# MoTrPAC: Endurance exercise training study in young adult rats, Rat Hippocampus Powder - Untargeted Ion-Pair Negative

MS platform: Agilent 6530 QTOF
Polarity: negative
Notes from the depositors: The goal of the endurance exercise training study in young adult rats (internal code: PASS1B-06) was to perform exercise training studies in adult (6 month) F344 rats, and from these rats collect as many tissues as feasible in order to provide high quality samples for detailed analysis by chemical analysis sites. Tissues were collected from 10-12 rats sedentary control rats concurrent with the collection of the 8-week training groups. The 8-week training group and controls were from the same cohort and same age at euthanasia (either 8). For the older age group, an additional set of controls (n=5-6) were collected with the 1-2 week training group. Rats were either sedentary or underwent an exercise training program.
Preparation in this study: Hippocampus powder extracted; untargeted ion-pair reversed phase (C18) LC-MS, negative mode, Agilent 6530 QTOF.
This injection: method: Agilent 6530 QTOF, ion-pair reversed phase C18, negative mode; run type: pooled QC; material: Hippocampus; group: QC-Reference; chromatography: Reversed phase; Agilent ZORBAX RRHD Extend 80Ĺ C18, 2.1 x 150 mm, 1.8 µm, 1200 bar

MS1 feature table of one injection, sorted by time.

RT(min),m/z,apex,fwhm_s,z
5.65,291.988,8.0e2,42,-
5.67,554.984,1.6e3,13,1
5.67,511.030,1.5e3,5,-
5.67,141.017,1.5e3,18,-
5.67,639.015,1.3e3,8,-
5.67,384.026,1.1e3,9,-
5.67,788.115,9.5e2,6,-
5.68,382.031,2.9e3,6,-
5.68,533.186,1.9e3,7,-
5.68,557.008,1.7e3,9,-
5.68,134.047,1.5e3,9,-
5.68,597.032,1.3e3,8,-
5.68,464.033,1.2e3,7,-
5.68,589.107,1.1e3,6,-
5.68,132.924,1.1e3,18,-
5.68,557.991,9.4e2,9,-
5.70,521.046,1.9e3,6,-
5.70,540.016,1.0e3,10,-
5.70,615.005,9.4e2,8,-
5.70,429.949,9.2e2,19,-
5.70,591.962,8.7e2,7,-
5.70,668.099,7.7e2,4,-
5.72,636.985,1.2e3,9,-
5.72,475.009,1.2e3,8,-
5.72,530.931,9.3e2,11,-
5.72,481.958,8.4e2,11,-
5.73,546.037,9.0e2,7,-
5.73,612.927,7.5e2,8,-
5.75,118.925,7.4e2,10,-
5.75,735.911,7.2e2,7,-
5.77,234.976,1.2e3,22,-
5.77,529.923,8.0e2,9,-
5.78,1051.946,1.7e3,62,-
5.87,59.015,1.8e3,7,-
5.87,209.031,7.4e2,8,-
5.88,310.202,2.1e3,4,-
5.88,115.921,8.3e2,4,-
5.90,130.945,2.7e3,5,-
5.90,245.044,1.8e3,6,-
5.92,191.019,1.6e3,7,-
